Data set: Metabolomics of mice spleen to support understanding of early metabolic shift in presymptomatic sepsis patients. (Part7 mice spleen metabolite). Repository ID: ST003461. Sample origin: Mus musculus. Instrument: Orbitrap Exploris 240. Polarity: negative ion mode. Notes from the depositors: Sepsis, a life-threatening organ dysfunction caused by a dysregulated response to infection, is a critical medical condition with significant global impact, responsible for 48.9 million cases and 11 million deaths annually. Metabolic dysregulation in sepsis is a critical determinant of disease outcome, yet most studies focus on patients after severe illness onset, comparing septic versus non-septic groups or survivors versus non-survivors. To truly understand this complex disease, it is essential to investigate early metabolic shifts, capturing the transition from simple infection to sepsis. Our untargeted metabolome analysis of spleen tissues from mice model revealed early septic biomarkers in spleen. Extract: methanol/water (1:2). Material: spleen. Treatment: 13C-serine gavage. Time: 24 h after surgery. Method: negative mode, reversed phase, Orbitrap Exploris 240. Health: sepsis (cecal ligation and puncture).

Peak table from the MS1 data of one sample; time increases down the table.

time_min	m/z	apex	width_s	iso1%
8.11	344.038	1.2e5	3	-
8.11	362.049	1.0e5	3	-
8.12	102.949	3.8e5	42	-
8.12	227.165	1.4e5	3	-
8.12	394.085	6.3e4	3	-
8.13	411.305	7.8e4	3	-
8.15	462.805	8.3e4	42	-
8.18	133.907	1.4e5	47	-
8.18	176.910	1.1e5	51	-
8.18	226.900	7.5e4	43	-
8.18	121.904	6.8e4	5	-
8.20	99.926	1.1e5	35	-
8.20	293.885	8.3e4	41	-
8.20	209.923	6.2e4	22	-
8.21	223.902	9.1e4	24	-
8.22	618.764	1.9e5	86	-
8.22	102.934	8.4e4	7	-
8.23	194.082	3.5e5	3	-
8.24	792.690	8.2e4	61	-
8.27	470.979	1.7e5	3	-
8.27	456.006	1.1e5	3	-
8.28	223.901	1.0e5	13	-
8.28	525.989	8.7e4	3	-
8.29	470.838	8.2e4	76	-
8.34	102.933	8.9e4	6	-
8.35	207.837	3.1e5	40	-
8.35	157.899	2.2e5	40	-
8.35	119.908	1.9e5	39	-
8.35	243.890	1.7e5	59	-
8.35	252.916	1.5e5	51	-
8.35	214.867	1.3e5	40	-
8.35	161.850	1.2e5	40	-
8.35	209.834	8.8e4	41	-
8.35	212.911	7.1e4	17	-
8.36	205.840	2.9e5	40	-
8.36	142.914	2.4e5	40	-
8.36	226.892	1.6e5	40	-
8.36	186.904	1.3e5	9	-
8.36	238.937	1.3e5	49	-
8.36	230.843	1.2e5	38	-
8.36	303.913	1.2e5	59	-
8.36	163.897	9.6e4	17	-
8.36	114.918	9.2e4	51	-
8.37	253.919	1.6e5	67	-
8.37	173.909	1.1e5	54	-
8.37	271.929	7.3e4	56	-
8.38	601.762	6.4e4	73	-
8.39	158.908	1.7e5	54	-
8.39	802.561	6.2e4	33	-
8.40	169.925	2.0e5	59	-
8.40	91.912	1.2e5	58	-
8.40	462.889	8.1e4	24	-
8.42	343.260	2.9e5	3	19
8.42	281.902	6.3e4	43	-
8.43	472.834	5.0e5	90	-
8.43	328.213	1.8e5	3	-
8.43	178.978	1.6e5	67	-
8.43	396.891	9.3e4	40	-
8.43	286.051	6.6e4	3	-
8.44	404.846	1.6e5	82	-
8.44	524.849	1.2e5	41	-
8.44	102.933	7.2e4	11	-
8.45	456.862	1.5e5	71	-
8.45	670.780	6.5e4	61	-
8.46	608.809	1.3e5	77	-
8.46	316.948	1.0e5	91	-
8.46	219.951	8.1e4	55	-
8.47	299.234	9.3e4	3	-
8.47	530.866	6.6e4	75	-
8.48	239.067	3.9e5	3	-
8.49	245.887	6.3e4	49	-
8.50	289.934	1.8e5	53	-
8.51	234.924	4.4e5	58	-
8.51	238.875	3.6e5	40	-
8.51	248.904	2.9e5	57	-
8.51	333.135	2.1e5	3	-
8.51	129.867	1.4e5	41	-
8.51	223.902	1.0e5	4	-
8.51	216.864	8.9e4	39	-
8.51	242.887	7.7e4	34	-
8.51	191.860	6.6e4	39	-
8.53	350.126	1.5e5	3	-
8.53	401.123	1.2e5	3	-
8.54	349.836	1.9e5	56	-
8.54	185.845	1.3e5	42	-
8.55	242.944	1.9e5	70	-
8.55	223.900	9.5e4	12	-
8.56	148.879	3.5e5	40	-
8.56	162.893	7.5e4	39	-
8.57	275.906	6.8e4	57	-
8.57	190.888	6.7e4	46	-
8.58	365.140	1.5e5	8	-
8.58	433.128	6.6e4	5	-
8.59	213.915	3.5e5	60	-
8.59	247.902	7.6e4	39	-
8.60	123.902	2.0e5	51	-
8.60	378.918	1.1e5	65	-
8.60	602.793	9.3e4	57	-
8.60	229.874	8.6e4	65	-
8.60	102.934	7.6e4	9	-
